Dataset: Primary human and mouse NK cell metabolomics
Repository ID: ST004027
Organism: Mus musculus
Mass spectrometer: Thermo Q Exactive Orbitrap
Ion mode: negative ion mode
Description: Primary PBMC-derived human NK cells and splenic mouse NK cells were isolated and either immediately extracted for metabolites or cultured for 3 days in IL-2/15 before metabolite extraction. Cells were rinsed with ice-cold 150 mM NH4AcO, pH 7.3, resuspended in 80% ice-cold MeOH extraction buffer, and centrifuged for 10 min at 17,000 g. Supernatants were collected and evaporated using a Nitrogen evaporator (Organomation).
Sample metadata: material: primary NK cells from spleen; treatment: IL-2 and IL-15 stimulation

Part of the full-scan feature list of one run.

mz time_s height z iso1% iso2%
297.243 1126 9.3e3 - - -
261.000 1126 6.8e3 - - -
330.922 1126 6.0e3 - - -
183.030 1128 1.3e4 - - -
157.908 1128 1.3e4 - - -
206.075 1128 1.1e4 - - -
184.097 1128 9.3e3 - - -
137.027 1128 9.1e3 - - -
498.827 1128 8.8e3 - - -
133.013 1128 8.7e3 - - -
234.886 1128 8.4e3 - - -
236.105 1128 8.3e3 - - -
182.935 1128 6.8e3 - - -
301.129 1128 6.4e3 - - -
266.914 1128 6.0e3 - - -
158.908 1131 1.8e4 - - -
100.003 1131 1.7e4 - - -
305.124 1131 1.2e4 - - -
192.059 1131 8.9e3 - - -
260.122 1131 8.7e3 - - -
133.065 1131 8.2e3 - - -
182.955 1133 4.3e4 - - -
160.909 1133 2.1e4 - - -
174.954 1133 1.6e4 - - -
102.019 1133 8.3e3 - - -
146.045 1133 7.5e3 - - -
204.899 1133 6.9e3 - - -
330.860 1133 5.9e3 - - -
200.898 1135 1.6e4 - - -
513.023 1135 1.5e4 - - -
114.951 1135 6.0e3 - - -
174.918 1138 1.0e4 - - -
317.197 1138 9.9e3 - - -
123.988 1138 9.8e3 - - -
372.877 1138 7.6e3 - - -
122.025 1138 7.1e3 - - -
172.061 1138 7.1e3 - - -
363.166 1138 6.7e3 - - -
345.155 1138 6.5e3 - - -
175.097 1138 6.3e3 - - -
127.014 1138 5.9e3 - - -
76.990 1140 1.0e4 - - -
186.077 1140 9.5e3 - - -
136.990 1140 8.4e3 - - -
239.060 1140 8.3e3 - - -
315.181 1140 6.9e3 - - -
283.155 1140 6.8e3 - - -
271.155 1140 5.9e3 - - -
184.892 1140 5.1e3 - - -
99.002 1142 3.0e4 - - -
111.044 1142 9.5e3 - - -
305.161 1142 9.2e3 - - -
241.181 1142 8.0e3 - - -
182.978 1142 7.7e3 - - -
270.893 1142 6.2e3 - - -
235.953 1145 4.6e4 - - -
146.053 1145 8.7e3 - - -
292.149 1145 7.7e3 - - -
253.145 1145 6.0e3 - - -
234.106 1145 5.1e3 - - -
229.071 1147 8.4e3 - - -
116.042 1147 8.4e3 - - -
99.009 1152 2.7e4 - - -
143.001 1152 9.6e3 - - -
138.986 1152 8.3e3 - - -
164.954 1152 8.2e3 - - -
313.166 1152 8.0e3 - - -
261.000 1152 5.6e3 - - -
247.965 1154 1.0e4 - - -
166.061 1154 8.3e3 - - -
125.096 1154 6.3e3 - - -
613.535 1157 2.3e4 - - -
100.003 1157 1.6e4 - - -
259.082 1157 9.4e3 - - -
271.097 1157 6.3e3 - - -
145.122 1157 5.8e3 - - -
74.993 1159 4.1e4 - - -
513.023 1159 8.8e3 - - -
166.046 1159 8.4e3 - - -
146.986 1159 7.1e3 - - -
242.103 1159 5.6e3 - - -
183.032 1162 1.2e4 - - -
114.951 1162 9.1e3 - - -
348.870 1162 7.0e3 - - -
224.092 1162 6.5e3 - - -
153.055 1162 6.0e3 - - -
405.213 1162 5.8e3 - - -
244.906 1164 8.4e3 - - -
93.000 1164 6.3e3 - - -
100.003 1167 1.2e4 - - -
684.047 1167 1.0e4 - - -
289.166 1167 8.1e3 - - -
312.172 1167 7.8e3 - - -
228.932 1167 6.8e3 - - -
181.086 1167 6.0e3 - - -
260.122 1167 5.0e3 - - -
382.206 1169 8.5e3 - - -
199.019 1169 7.4e3 - - -
303.145 1172 1.1e4 - - -
168.066 1172 7.2e3 - - -
389.218 1172 6.4e3 - - -
336.867 1174 8.0e3 - - -
308.143 1174 7.5e3 - - -
94.954 1174 6.4e3 - - -
99.002 1177 3.2e4 - - -
182.895 1177 1.3e4 - - -
244.119 1177 9.0e3 - - -
91.077 1177 8.3e3 - - -
122.024 1177 7.9e3 - - -
154.050 1177 5.5e3 - - -
269.103 1179 1.0e4 - - -
177.091 1179 9.6e3 - - -
247.082 1179 8.7e3 - - -
305.160 1179 7.5e3 - - -
391.198 1179 5.7e3 - - -
167.053 1181 1.3e4 - - -
291.109 1181 7.3e3 - - -
257.239 1181 6.4e3 - - -
210.076 1181 5.6e3 - - -
193.071 1183 1.0e4 - - -
328.155 1183 9.6e3 - - -
114.935 1183 6.9e3 - - -
372.876 1183 6.6e3 - - -
204.954 1183 6.4e3 - - -
101.087 1183 5.7e3 - - -
257.176 1183 5.7e3 - - -
129.030 1183 5.7e3 - - -
99.032 1186 1.2e4 - - -
99.044 1186 9.9e3 - - -
318.164 1186 7.7e3 - - -
76.990 1186 6.6e3 - - -
146.045 1186 6.4e3 - - -
156.012 1186 5.8e3 - - -
143.001 1188 9.9e3 - - -
104.042 1188 8.4e3 - - -
319.140 1188 8.1e3 - - -
331.140 1188 7.6e3 - - -
234.158 1188 6.9e3 - - -
169.123 1188 5.1e3 - - -
122.025 1191 7.8e3 - - -
354.878 1193 1.1e4 - - -
92.042 1193 8.1e3 - - -
116.042 1193 8.0e3 - - -
156.939 1193 7.0e3 - - -
183.031 1196 1.3e4 - - -
138.941 1196 7.8e3 - - -
228.932 1196 6.9e3 - - -
133.065 1198 7.6e3 - - -
207.050 1198 6.4e3 - - -
94.976 1201 1.5e4 - - -
313.165 1201 9.8e3 - - -
260.122 1201 8.8e3 - - -
259.082 1201 8.5e3 - - -
74.993 1203 3.9e4 - - -
182.977 1203 1.0e4 - - -
98.979 1203 1.0e4 - - -
162.947 1203 9.9e3 - - -
99.010 1203 9.4e3 - - -
100.039 1203 8.5e3 - - -
239.092 1203 7.6e3 - - -
175.097 1203 7.2e3 - - -
130.094 1203 7.0e3 - - -
153.055 1203 6.2e3 - - -
297.244 1203 5.5e3 - - -
247.155 1205 9.8e3 - - -
153.066 1205 8.0e3 - - -
146.987 1205 4.6e3 - - -
392.863 1207 2.8e4 - - -
276.926 1207 7.0e3 - - -
389.218 1207 6.1e3 - - -
236.105 1207 5.9e3 - - -
273.171 1207 5.4e3 - - -
136.039 1207 5.0e3 - - -
118.008 1210 2.0e4 - - -
127.014 1210 7.3e3 - - -
430.819 1210 7.0e3 - - -
133.013 1210 6.2e3 - - -
329.925 1212 1.3e4 - - -
99.044 1212 1.2e4 - - -
315.181 1212 7.2e3 - - -
310.915 1212 6.7e3 - - -
100.003 1215 1.6e4 - - -
123.946 1215 1.0e4 - - -
206.976 1215 7.1e3 - - -
99.032 1217 1.2e4 - - -
164.954 1217 1.1e4 - - -
182.898 1217 8.5e3 - - -
408.837 1217 6.7e3 - - -
644.535 1220 1.1e4 - - -
372.877 1220 1.1e4 - - -
88.003 1220 1.1e4 - - -
244.119 1220 7.3e3 - - -
299.114 1220 7.2e3 - - -
388.892 1220 6.1e3 - - -
261.000 1220 5.9e3 - - -
653.049 1222 1.3e4 - - -
168.058 1222 1.3e4 - - -
130.095 1222 7.4e3 - - -
176.983 1222 6.6e3 - - -
224.093 1222 6.5e3 - - -
